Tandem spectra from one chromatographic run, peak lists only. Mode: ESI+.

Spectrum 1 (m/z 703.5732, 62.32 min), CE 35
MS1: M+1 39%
large (above 25% of base peak): [225.2740 685.5344 686.4821]
medium (5-25%): [229.1090 316.2875 321.3151 355.0114 373.1816 455.4069 561.2162 626.0878 626.7233]

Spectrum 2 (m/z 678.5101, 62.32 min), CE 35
large (above 25% of base peak): [432.4205 450.4130 474.4113 519.8325 560.2947 610.4711 636.7122 647.9410 652.4254 660.5263]
medium (5-25%): [246.1714 437.2051 459.4294 495.7230 498.3210 537.4839 540.2518 563.4495 567.7784 587.8930 625.2086 661.3797]

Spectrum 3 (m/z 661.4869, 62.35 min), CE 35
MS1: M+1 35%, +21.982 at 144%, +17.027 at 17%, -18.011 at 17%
large (above 25% of base peak): [196.9851 573.7033 616.2009 644.3316 649.3320 650.7786]
medium (5-25%): [505.1961 515.4301 545.0967 563.3946 591.4545 592.3576 606.4289 626.2744]

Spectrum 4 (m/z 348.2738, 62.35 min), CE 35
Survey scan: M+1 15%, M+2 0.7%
large (above 25% of base peak): [172.9419 173.9057 296.1817 314.1535]
medium (5-25%): [154.9330 156.0005 212.9454 213.8306 277.0870 331.0644 331.6857 332.3539]
small (below 5%): [138.0128 176.1207 235.1447 242.1715 294.1771 294.9407 308.1067 311.8231 327.3557 329.3155]

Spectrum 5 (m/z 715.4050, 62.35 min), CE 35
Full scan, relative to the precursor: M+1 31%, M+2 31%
large (above 25% of base peak): [267.0817 349.2792 367.1757 385.1132 386.1425]
medium (5-25%): [227.0698 350.2432 368.1889 557.0903 558.0880 597.1701 679.1713 697.2690 698.2103]
small (below 5%): [268.1495 553.5801 555.6514 559.1298 579.4186 598.1004 674.2206 680.2243]

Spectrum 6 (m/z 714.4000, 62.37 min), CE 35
large (above 25% of base peak): [384.1641 385.0793 556.2201 557.0733 578.2330 596.1879 678.1779 696.3485]
medium (5-25%): [265.1554 348.2590 383.1760 398.2426 399.3675 438.1703 439.1272 478.2352 538.1806 539.0870 553.4354 560.2261 660.2305 695.7415]

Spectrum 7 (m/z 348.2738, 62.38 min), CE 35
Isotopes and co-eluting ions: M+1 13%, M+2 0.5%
large (above 25% of base peak): [172.8471 173.9469 296.1498 313.7640 331.2761]
medium (5-25%): [213.0194 213.9118 291.2648 332.3442 340.2444]
small (below 5%): [135.1543 154.8818 156.1030 171.9299 189.1573 190.9640 195.0686 219.1559 233.0757 241.1484 249.0359 312.7705]

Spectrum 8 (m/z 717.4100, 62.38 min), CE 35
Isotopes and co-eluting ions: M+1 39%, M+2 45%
large (above 25% of base peak): [385.1322 386.1188 387.2542]
medium (5-25%): [267.0171 349.3870 350.3400 368.0918 369.2172 555.5539 698.2957 699.3393]
small (below 5%): [226.9245 229.0750 268.0283 268.9756 287.1411 351.2181 367.0797 556.5468 557.6749 558.7717 680.1125]

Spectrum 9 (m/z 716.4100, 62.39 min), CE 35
large (above 25% of base peak): [385.0800 386.1183]
medium (5-25%): [227.0624 267.1682 349.2438 350.2762 367.1843 368.2515 556.6182 597.2213 697.3737 698.3755]
small (below 5%): [225.1150 268.2239 441.5080 479.8465 555.2973 557.8037 558.7495 598.3749 679.4432 680.1927]

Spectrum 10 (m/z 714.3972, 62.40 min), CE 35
large (above 25% of base peak): [383.1831 384.0736 385.2437 438.1714 556.3581 557.1671 578.1837 596.0273 678.2535 696.1901]
medium (5-25%): [266.2283 347.0757 365.1169 367.2527 439.2690 478.3280 538.1393 552.5109 553.5507 560.3624 642.2194 660.2339]

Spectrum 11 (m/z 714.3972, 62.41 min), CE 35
large (above 25% of base peak): [385.0828]
medium (5-25%): [267.1166 349.2935 367.2163 368.1996 386.2177 558.0812 697.2756 698.2976]
small (below 5%): [227.1348 268.2140 350.3386 426.0811 439.3701 553.5267 555.5741 557.0505 575.3765 579.0703 597.1741 679.2541 680.3890]

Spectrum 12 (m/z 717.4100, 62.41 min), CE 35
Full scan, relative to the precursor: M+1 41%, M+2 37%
large (above 25% of base peak): [369.3445 385.1604 386.2613 387.3091]
medium (5-25%): [267.1358 268.1787 349.2361 350.3326 367.2769 368.3243 555.4185 556.3871 559.0129 698.2094 699.3426]
small (below 5%): [348.0336 351.3031 558.1560 598.2890 680.2259 684.2841 693.3500]

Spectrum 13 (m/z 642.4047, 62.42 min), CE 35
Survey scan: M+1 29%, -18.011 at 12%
large (above 25% of base peak): [624.4166]
medium (5-25%): [606.3653]
small (below 5%): [342.2926 368.3359 426.4179 444.4333 462.5202 480.3224 546.2673]

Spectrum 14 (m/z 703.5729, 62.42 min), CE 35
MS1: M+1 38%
large (above 25% of base peak): [375.3291 535.4791 569.5079 686.4758 687.5012]
medium (5-25%): [295.2110 403.3223 424.4861 473.5571 479.4615 526.4664 543.3776 586.7640 642.7997 669.1880 675.4286 685.4520]
small (below 5%): [385.0106 601.5908 623.1516]

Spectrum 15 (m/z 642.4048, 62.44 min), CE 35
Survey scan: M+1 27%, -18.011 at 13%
large (above 25% of base peak): [624.4438]
medium (5-25%): [462.4931 606.3804]
small (below 5%): [342.2610 384.3798 396.4263 426.3522 480.2916]

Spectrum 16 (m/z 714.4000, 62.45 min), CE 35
large (above 25% of base peak): [383.2121 384.2257 385.1162 478.1793 556.1877 557.0341 578.2263 596.1276 678.3954 695.7277 696.4447]
medium (5-25%): [348.2902 398.2851 399.2964 520.1928 524.0054 528.7979 538.1996 553.3535 560.3572 564.9000 660.3467]

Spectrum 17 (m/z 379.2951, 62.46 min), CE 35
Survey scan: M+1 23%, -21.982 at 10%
large (above 25% of base peak): [361.3102]
medium (5-25%): [344.3502]
small (below 5%): [134.8967 194.8357 317.3484 343.2260 362.1351 370.9789]

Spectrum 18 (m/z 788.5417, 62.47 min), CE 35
large (above 25% of base peak): [603.6173]
medium (5-25%): [595.2013 601.5399 634.1375 655.4669 752.1746 755.7371 767.2020]
small (below 5%): [440.3712 457.2474 458.4252 494.3536 495.3675 534.1800 577.4892 631.4016 632.3325 661.1213 671.1075 682.2635 750.0641 770.3622]

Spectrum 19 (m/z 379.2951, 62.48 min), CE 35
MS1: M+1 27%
large (above 25% of base peak): [361.3059]
small (below 5%): [238.3007 315.3678 343.2737 344.3590 370.3816]

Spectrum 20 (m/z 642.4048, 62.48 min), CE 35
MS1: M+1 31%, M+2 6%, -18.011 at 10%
large (above 25% of base peak): [624.4177]
medium (5-25%): [462.4568 606.3576]
small (below 5%): [342.2858 426.3354 444.4072 625.1135]

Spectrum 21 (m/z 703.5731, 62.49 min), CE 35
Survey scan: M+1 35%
large (above 25% of base peak): [375.3357 686.5673]
medium (5-25%): [376.1006 385.0115 399.2313 401.3097 431.1584 465.0496 503.0031 504.5168 512.6221 587.2491 591.1050 608.9565 661.5829 669.3570 678.7407 683.3649 687.6830 693.1524]
small (below 5%): [423.1626 571.5637]

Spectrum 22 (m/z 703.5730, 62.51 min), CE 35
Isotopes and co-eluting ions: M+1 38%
large (above 25% of base peak): [685.5710]
medium (5-25%): [353.4091 364.4048 365.1583 372.2495 373.3334 656.0214 675.8019]
small (below 5%): [245.0290 247.0958 337.1953 355.2677 363.7419 508.1846 529.0922 581.5450 626.6988 629.8017 667.3903 679.0512 686.3770 699.0505]

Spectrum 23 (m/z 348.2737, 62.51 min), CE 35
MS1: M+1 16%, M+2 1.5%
large (above 25% of base peak): [172.9260 212.8472 295.1301 312.9792]
medium (5-25%): [155.0901 195.2040 330.1129 331.0590]
small (below 5%): [112.9919 137.1169 190.1121 236.1495 244.9347 277.3054 281.1892 312.3043 317.0858]

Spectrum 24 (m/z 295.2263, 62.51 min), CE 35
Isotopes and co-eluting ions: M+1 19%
large (above 25% of base peak): [277.2737]
small (below 5%): [165.1035 171.0840 179.0516 181.1550 207.2384 211.1350 237.1212 259.2396]

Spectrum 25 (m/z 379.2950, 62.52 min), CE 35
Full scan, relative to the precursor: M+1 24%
large (above 25% of base peak): [361.3360]
small (below 5%): [343.1830 344.3646 362.4019]

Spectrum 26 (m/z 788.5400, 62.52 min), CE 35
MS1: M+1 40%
large (above 25% of base peak): [603.4553]
medium (5-25%): [595.3505 770.3969]
small (below 5%): [277.9346 458.1284 495.1635 533.8823 604.0970 634.2215 670.7038 729.4128 733.9304 752.1705 771.3991]

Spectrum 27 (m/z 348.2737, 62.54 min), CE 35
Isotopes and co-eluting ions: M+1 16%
large (above 25% of base peak): [155.0212 172.8669 213.0096 295.2068 313.0329]
medium (5-25%): [312.1142 330.1572 331.2422]
small (below 5%): [109.0855 136.0843 195.1310 199.0817 211.0140 217.8945 221.1909 230.1664 261.0805 281.3334 298.8623 300.7105 303.2796 318.3118]

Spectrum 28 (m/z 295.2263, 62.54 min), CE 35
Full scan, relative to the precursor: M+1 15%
large (above 25% of base peak): [277.2128]
small (below 5%): [138.9639 150.0666 165.0601 171.0766 207.1442 211.1097 241.2070 259.2341]

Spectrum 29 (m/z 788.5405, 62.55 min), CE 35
large (above 25% of base peak): [603.5633]
medium (5-25%): [595.4479 602.7383 634.0733 754.7896 770.3160]
small (below 5%): [337.3466 384.1218 386.3058 440.0252 457.8598 472.2905 491.5977 495.1646 606.3275 630.0467 635.1861 661.3304 690.7614 728.1447 748.9563 752.1616]

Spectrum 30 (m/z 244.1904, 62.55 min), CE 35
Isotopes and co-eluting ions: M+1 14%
large (above 25% of base peak): [226.1450]

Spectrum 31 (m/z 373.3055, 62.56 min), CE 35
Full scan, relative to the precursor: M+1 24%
large (above 25% of base peak): [355.3896]
medium (5-25%): [337.1863]
small (below 5%): [278.9744 327.0688 360.9659]

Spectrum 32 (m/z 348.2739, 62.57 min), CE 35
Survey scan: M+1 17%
large (above 25% of base peak): [172.9305 212.9052 295.0746 313.0576]
medium (5-25%): [155.0229 194.9801 312.0673 316.8905 330.1130 330.9803]
small (below 5%): [189.7781 201.0988 232.0621 270.9039 286.8987 291.0429]

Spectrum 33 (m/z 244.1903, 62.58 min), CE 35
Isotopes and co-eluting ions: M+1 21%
large (above 25% of base peak): [226.2025]

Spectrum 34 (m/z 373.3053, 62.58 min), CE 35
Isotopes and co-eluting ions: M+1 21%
large (above 25% of base peak): [355.3021]
small (below 5%): [337.2545]

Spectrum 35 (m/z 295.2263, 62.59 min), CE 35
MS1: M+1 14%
large (above 25% of base peak): [277.2668]
small (below 5%): [148.9370 161.1436 170.8880 179.1107 193.1620 211.2383 220.9218 259.2455]

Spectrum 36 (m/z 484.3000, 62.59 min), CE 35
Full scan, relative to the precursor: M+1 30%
large (above 25% of base peak): [258.1686 466.3475]
medium (5-25%): [240.0764]
small (below 5%): [183.9931 189.1620 448.7571 456.8399 467.3122]

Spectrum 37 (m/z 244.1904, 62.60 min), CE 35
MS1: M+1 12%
large (above 25% of base peak): [226.1291]

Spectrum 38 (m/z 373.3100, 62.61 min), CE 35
large (above 25% of base peak): [355.3252]
small (below 5%): [337.2439]

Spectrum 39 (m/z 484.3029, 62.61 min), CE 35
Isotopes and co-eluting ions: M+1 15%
large (above 25% of base peak): [258.2275 466.3753]
small (below 5%): [184.0340 240.1172 421.4687 424.4109 467.1480 475.2244]

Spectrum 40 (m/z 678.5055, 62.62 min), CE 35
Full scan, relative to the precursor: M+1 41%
large (above 25% of base peak): [496.3193 557.8554 633.9735 651.3395 661.4818]
medium (5-25%): [359.0569 359.8170 369.1816 438.0743 502.4774 523.1171 584.7969 587.3161 641.1255]

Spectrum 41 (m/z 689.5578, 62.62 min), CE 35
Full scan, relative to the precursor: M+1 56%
large (above 25% of base peak): [251.0493 365.0677 404.3215 453.2745 507.1808 539.9619 569.5895 572.9959 592.4711 614.1682 617.2864 621.4809 671.3289 680.5141]
medium (5-25%): [345.2746 427.2397]

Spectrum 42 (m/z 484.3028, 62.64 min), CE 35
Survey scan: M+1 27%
large (above 25% of base peak): [258.0707 466.3638]
small (below 5%): [184.1438 240.1663 409.3622 412.3178 433.9796]

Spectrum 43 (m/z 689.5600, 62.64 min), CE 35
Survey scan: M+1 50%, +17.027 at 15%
large (above 25% of base peak): [527.2857 665.0598 671.2607]
medium (5-25%): [253.2256 340.8846 347.0385 377.0270 427.4486 497.1762 568.0628 569.2200 621.1321 629.1990 652.9130 653.6221 655.4058 671.8706 672.6400]
small (below 5%): [657.2542]

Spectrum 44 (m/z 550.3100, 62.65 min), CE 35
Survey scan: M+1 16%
large (above 25% of base peak): [532.3802]
medium (5-25%): [380.0526 473.3218 539.2042]
small (below 5%): [183.8450 193.0959 514.7092 531.3796 533.3315]

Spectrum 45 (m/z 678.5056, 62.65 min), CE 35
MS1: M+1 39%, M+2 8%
large (above 25% of base peak): [653.0905 661.5187]
medium (5-25%): [274.3095 363.1606 410.0336 445.1114 452.5493 455.0576 460.2421 589.4780 617.4086 640.9848 643.3631]
small (below 5%): [490.0018 496.3043 594.4440]

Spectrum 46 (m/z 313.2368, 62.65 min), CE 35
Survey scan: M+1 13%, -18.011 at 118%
large (above 25% of base peak): [295.1566]
medium (5-25%): [276.9059]
small (below 5%): [180.9629 195.0377 217.2402 226.9539 239.1974 259.1229 270.1577 271.3414 272.0103 280.9932 285.2070 295.9302]

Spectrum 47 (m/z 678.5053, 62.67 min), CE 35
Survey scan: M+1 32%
large (above 25% of base peak): [331.2280 356.8342 575.2437 621.8653 649.8017 661.2474 663.4634]
medium (5-25%): [247.0263 423.2023 450.2029 581.3623 634.8635]
small (below 5%): [451.3332]

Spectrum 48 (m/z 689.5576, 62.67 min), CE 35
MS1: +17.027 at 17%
large (above 25% of base peak): [210.1820 653.8309 663.7653 671.3750 674.7140 680.6678]
medium (5-25%): [261.2797 347.3745 359.1531 382.8407 455.5321 464.4802 509.0295 527.5014 595.6822 598.6546 604.3723 612.8118 617.0132 642.7159 644.3625 672.4809]

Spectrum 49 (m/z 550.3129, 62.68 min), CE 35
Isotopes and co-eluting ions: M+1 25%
large (above 25% of base peak): [532.4324]
medium (5-25%): [184.1449 454.2908 465.0868 467.9812 473.2717 508.8834 521.3146 531.7047 541.0073]
small (below 5%): [232.0718 341.3232 349.0855 365.1988 370.3250 406.4045 458.9155 459.9858 462.2832 474.3673 500.6511 515.2171]

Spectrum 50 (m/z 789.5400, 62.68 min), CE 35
large (above 25% of base peak): [604.5571]
medium (5-25%): [417.2125 459.2937 510.3873 659.7148 771.8976]
small (below 5%): [280.0547 341.2809 385.2372 532.1291 635.3608 698.9455 711.3839]

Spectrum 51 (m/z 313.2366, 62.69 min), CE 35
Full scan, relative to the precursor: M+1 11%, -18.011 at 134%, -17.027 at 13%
large (above 25% of base peak): [295.1249]
medium (5-25%): [296.0896]
small (below 5%): [76.0412 123.0577 130.9516 147.1188 172.2175 201.1810 202.0588 213.0487 232.1007 253.0583 255.1333 267.2098 270.8624 271.9436 285.2337]

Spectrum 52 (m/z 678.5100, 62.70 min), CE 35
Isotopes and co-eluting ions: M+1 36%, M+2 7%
large (above 25% of base peak): [322.3478 509.3559 523.8956 536.4849 546.9949 593.8741 595.7640 610.1713 620.1171 642.6589 648.8600 659.4846 660.3799]
medium (5-25%): [267.1486 420.4619 468.5578 478.8242 545.7003]

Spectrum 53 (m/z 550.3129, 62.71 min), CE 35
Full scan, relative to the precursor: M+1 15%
large (above 25% of base peak): [184.0565 532.3702]
medium (5-25%): [207.2527 258.0768 313.1376 370.2928 473.3169 476.7724 505.5508 506.5501 514.7194]
small (below 5%): [387.3958 476.0930 507.2957 530.6068]

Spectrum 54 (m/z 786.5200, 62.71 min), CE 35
large (above 25% of base peak): [601.4831]
medium (5-25%): [636.5475 701.7476 708.3112 745.1008 768.3605]
small (below 5%): [222.1160 245.0089 331.3577 365.3317 542.7579 585.5800 602.0974 677.4618 725.3227 730.0993]

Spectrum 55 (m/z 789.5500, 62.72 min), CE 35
large (above 25% of base peak): [603.5274 604.6606]
medium (5-25%): [226.9628 330.7824 397.0627 441.2726 507.3828 567.5307 569.3995 666.0762 671.2733 753.4195 771.2341]
small (below 5%): [459.5207 723.7488]

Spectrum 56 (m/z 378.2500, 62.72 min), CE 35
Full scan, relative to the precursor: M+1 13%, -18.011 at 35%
large (above 25% of base peak): [209.1876 360.1720 361.1544]
medium (5-25%): [122.9635 127.1384 168.8518 178.9730 185.0948 203.1723 217.0497 243.2748 254.8492 259.1649 271.3020 273.2685 289.0012 295.0811 315.1226 343.2386 346.9818 348.4095 351.3554]

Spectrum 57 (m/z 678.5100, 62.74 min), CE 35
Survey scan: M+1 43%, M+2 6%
large (above 25% of base peak): [359.3028 435.4139 537.4310 556.2338 642.8851 659.5544 660.4092 663.2119 664.4210 669.0364]
medium (5-25%): [268.8398 301.3506 302.7370 340.1256 357.2977 541.0493 551.3480 560.3597 593.6457 614.1812 618.6536 642.2035]

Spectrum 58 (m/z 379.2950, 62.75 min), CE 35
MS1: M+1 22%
large (above 25% of base peak): [362.3025]
medium (5-25%): [363.1208]
small (below 5%): [188.7908 291.2986 331.1300 339.3852 349.6603]

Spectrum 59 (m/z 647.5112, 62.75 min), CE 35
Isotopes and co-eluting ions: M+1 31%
large (above 25% of base peak): [509.3292 603.4449 636.7697]
medium (5-25%): [184.0214 267.0438 362.7164 478.0756 629.8757]

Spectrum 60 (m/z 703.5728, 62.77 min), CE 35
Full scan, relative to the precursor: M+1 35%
large (above 25% of base peak): [685.5062 686.5073]
medium (5-25%): [391.4752 428.2040 625.1469 626.3159 632.0373 644.4150 653.8480]
small (below 5%): [383.3544 416.3911 418.1806 436.0032 457.1982 468.5251 583.1060 617.1572 627.1917 633.0441 687.1794]

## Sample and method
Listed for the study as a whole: food metagenome, blank sample
Acquired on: LTQ-FT (Thermo Fisher Scientific)
Sample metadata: food: Bread; organism: food metagenome
Project: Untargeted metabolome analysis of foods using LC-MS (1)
